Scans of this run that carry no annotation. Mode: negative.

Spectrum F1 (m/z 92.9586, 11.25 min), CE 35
<masses>66.9225 69.9813 72.9894 73.0769 73.9879 92.9587</masses>
<heights>7 9 7 7 7 100</heights>

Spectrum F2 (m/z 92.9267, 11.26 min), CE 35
<masses>73.8769 92.9267</masses>
<heights>2 100</heights>

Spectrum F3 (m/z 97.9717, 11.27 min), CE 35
<masses>60.9919 61.9872 63.9212 70.0285 78.0078 79.0902 83.0093 97.9706</masses>
<heights>58 70 45 74 40 48 38 100</heights>

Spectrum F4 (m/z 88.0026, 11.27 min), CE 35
<masses>70.9448 84.1169 88.0028</masses>
<heights>9 7 100</heights>

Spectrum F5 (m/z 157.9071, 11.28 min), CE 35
<masses>61.9871 157.9072</masses>
<heights>100 72</heights>

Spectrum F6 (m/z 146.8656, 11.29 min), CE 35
<masses>146.8656 147.0665</masses>
<heights>100 1</heights>

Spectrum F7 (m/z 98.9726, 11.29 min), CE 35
<masses>50.0708 55.0792 68.0365 76.0784</masses>
<heights>92 100 90 92</heights>

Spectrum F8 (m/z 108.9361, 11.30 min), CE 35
<masses>67.0289 77.8878 82.0284 96.9434 108.9362</masses>
<heights>100 12 23 12 71</heights>

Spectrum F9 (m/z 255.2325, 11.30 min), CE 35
<masses>71.0403 107.9008 144.8687 198.9539 204.1265 218.2176 233.8095 255.2327</masses>
<heights>1 1 5 2 1 5 1 100</heights>

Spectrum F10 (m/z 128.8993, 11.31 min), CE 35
<masses>128.8910</masses>
<heights>100</heights>

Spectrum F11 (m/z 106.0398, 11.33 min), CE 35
<masses>59.9953 64.0180 65.0132 76.0246 76.0318 85.1148 106.0398</masses>
<heights>4 10 18 1 1 1 100</heights>

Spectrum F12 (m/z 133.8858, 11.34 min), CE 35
<masses>66.9590 75.0075 133.8859</masses>
<heights>1 3 100</heights>

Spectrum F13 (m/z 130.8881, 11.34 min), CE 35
<masses>130.8881</masses>
<heights>100</heights>

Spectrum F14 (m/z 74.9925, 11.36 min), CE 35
<masses>72.9918 74.9925</masses>
<heights>1 100</heights>

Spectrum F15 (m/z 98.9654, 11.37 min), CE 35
<masses>52.4319 60.9920 65.2724</masses>
<heights>88 93 100</heights>

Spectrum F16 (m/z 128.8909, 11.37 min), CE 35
<masses>128.8910</masses>
<heights>100</heights>

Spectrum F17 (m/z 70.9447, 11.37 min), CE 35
<masses>53.5391 53.7329 56.7125 59.9353 60.1946 68.6956 70.9448</masses>
<heights>8 8 8 8 7 9 100</heights>

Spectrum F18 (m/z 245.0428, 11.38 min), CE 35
<masses>78.9578 96.9683 132.8851 152.9948 171.0055 245.0429</masses>
<heights>55 4 2 82 36 100</heights>

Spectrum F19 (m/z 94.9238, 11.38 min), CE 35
<masses>76.9688 94.9238</masses>
<heights>100 15</heights>

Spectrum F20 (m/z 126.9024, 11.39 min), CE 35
<masses>69.9038 70.0780 72.9163 72.9393 87.9349 126.9024</masses>
<heights>1 1 1 1 1 100</heights>

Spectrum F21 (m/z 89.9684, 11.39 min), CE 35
<masses>53.0269 55.3994 57.4377 64.7023 64.7582 64.8098 71.4926 73.4828 80.1445</masses>
<heights>88 79 85 94 81 80 84 76 100</heights>

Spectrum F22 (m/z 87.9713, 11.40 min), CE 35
<masses>63.6749 64.6829 67.3988 70.2975 73.4057 73.4090 80.2060 80.4355 85.8454</masses>
<heights>86 81 100 82 71 84 72 89 85</heights>

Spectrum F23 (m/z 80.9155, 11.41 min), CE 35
<masses>80.9156 80.9639 81.0445</masses>
<heights>100 5 2</heights>

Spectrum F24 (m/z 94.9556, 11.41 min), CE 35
<masses>76.9687</masses>
<heights>100</heights>

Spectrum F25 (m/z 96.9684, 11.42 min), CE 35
<masses>60.1465 60.9833 62.5755 65.1763 67.8569 67.9139 67.9197 70.8178 70.8422 77.3789 87.8014</masses>
<heights>91 76 91 87 79 97 97 100 86 89 81</heights>

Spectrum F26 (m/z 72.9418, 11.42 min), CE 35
<masses>50.8379 53.7795 55.9634 63.2137 65.3406 66.0035 67.8250 67.8856 69.0236 72.9418</masses>
<heights>6 6 6 6 6 5 6 7 6 100</heights>

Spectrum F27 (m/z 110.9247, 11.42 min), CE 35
<masses>73.8457 110.9247</masses>
<heights>1 100</heights>

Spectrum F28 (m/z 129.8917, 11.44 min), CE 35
<masses>129.8918 130.0399</masses>
<heights>100 1</heights>

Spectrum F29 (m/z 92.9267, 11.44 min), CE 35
<masses>73.0380 92.9267</masses>
<heights>2 100</heights>

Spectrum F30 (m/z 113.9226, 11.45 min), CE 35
<masses>55.0731 57.8981 73.0527 73.0881 96.0077 113.9226</masses>
<heights>2 2 2 2 2 100</heights>

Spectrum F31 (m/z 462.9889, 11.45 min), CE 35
<masses>66.9635 66.9750 119.0426 430.3028 438.9059</masses>
<heights>88 88 100 90 97</heights>

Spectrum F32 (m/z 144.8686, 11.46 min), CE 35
<masses>72.9418 74.9388 83.0489 101.0596 118.0399 144.8686</masses>
<heights>2 1 2 2 1 100</heights>

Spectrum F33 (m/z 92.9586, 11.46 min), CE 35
<masses>65.9974 92.9586</masses>
<heights>5 100</heights>

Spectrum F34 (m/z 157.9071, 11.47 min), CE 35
<masses>61.9871 157.9073</masses>
<heights>100 70</heights>

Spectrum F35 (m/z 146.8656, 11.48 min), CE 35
<masses>70.0740 146.8657</masses>
<heights>1 100</heights>

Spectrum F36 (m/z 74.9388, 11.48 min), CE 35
<masses>69.9411 72.8849 72.9247 74.9389</masses>
<heights>9 9 10 100</heights>

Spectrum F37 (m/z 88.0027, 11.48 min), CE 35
<masses>69.7150 69.8082 69.8506 70.9448 88.0027</masses>
<heights>7 8 8 14 100</heights>

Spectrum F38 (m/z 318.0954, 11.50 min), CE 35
<masses>60.9919 72.9874 78.9554 78.9577 96.9684 97.8911 124.9998 130.8880 152.9948 171.0055 181.1993 197.0213 218.2236 229.7791 244.9603 263.2200 271.7770</masses>
<heights>23 7 11 47 10 6 22 12 22 100 8 17 32 6 6 7 8</heights>

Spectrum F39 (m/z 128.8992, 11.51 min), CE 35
<masses>128.8909</masses>
<heights>100</heights>

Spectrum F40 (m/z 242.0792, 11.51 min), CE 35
<masses>78.9578 152.9948 168.0422 171.0055 242.0795</masses>
<heights>100 21 60 5 88</heights>

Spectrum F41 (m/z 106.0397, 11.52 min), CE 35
<masses>59.9952 64.0180 65.0132 72.9231 106.0398</masses>
<heights>7 9 16 1 100</heights>

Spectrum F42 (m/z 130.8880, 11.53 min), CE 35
<masses>130.8881 131.0349</masses>
<heights>100 1</heights>

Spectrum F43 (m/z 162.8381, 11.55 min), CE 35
<masses>59.0126 121.0509 162.8381</masses>
<heights>1 1 100</heights>

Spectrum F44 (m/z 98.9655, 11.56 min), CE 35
<masses>53.5492 57.5337 65.3501 74.0552</masses>
<heights>86 78 100 92</heights>

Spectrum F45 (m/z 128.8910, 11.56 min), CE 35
<masses>128.8910</masses>
<heights>100</heights>

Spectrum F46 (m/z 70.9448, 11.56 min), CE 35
<masses>53.1499 53.1704 57.3705 62.6466 70.9448</masses>
<heights>8 9 9 12 100</heights>

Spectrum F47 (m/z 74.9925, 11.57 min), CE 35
<masses>74.9389 74.9925</masses>
<heights>3 100</heights>

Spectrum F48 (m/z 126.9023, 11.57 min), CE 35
<masses>72.0670 79.9562 83.0490 126.9024</masses>
<heights>1 2 1 100</heights>

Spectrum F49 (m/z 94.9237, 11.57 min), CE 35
<masses>76.9687 94.9238</masses>
<heights>100 8</heights>

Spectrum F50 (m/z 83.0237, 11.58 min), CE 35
<masses>66.9580 72.9183 83.0238</masses>
<heights>4 2 100</heights>

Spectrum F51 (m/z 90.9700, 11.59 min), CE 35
<masses>50.0023 59.9660 74.9895 75.9020 77.0012 90.9701</masses>
<heights>2 1 5 1 1 100</heights>

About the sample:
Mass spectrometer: Q Exactive
Run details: time: 96 hours; dose: 90 nM; latitude and longitude as deposited: 48.15 N, 123.01 W; method: HILIC negative mode DDA; treatment: 13C7,15N-labelled homarine; setting: Puget Sound seawater, 8 m depth, summer; material: marine particulate matter on filter
Dataset: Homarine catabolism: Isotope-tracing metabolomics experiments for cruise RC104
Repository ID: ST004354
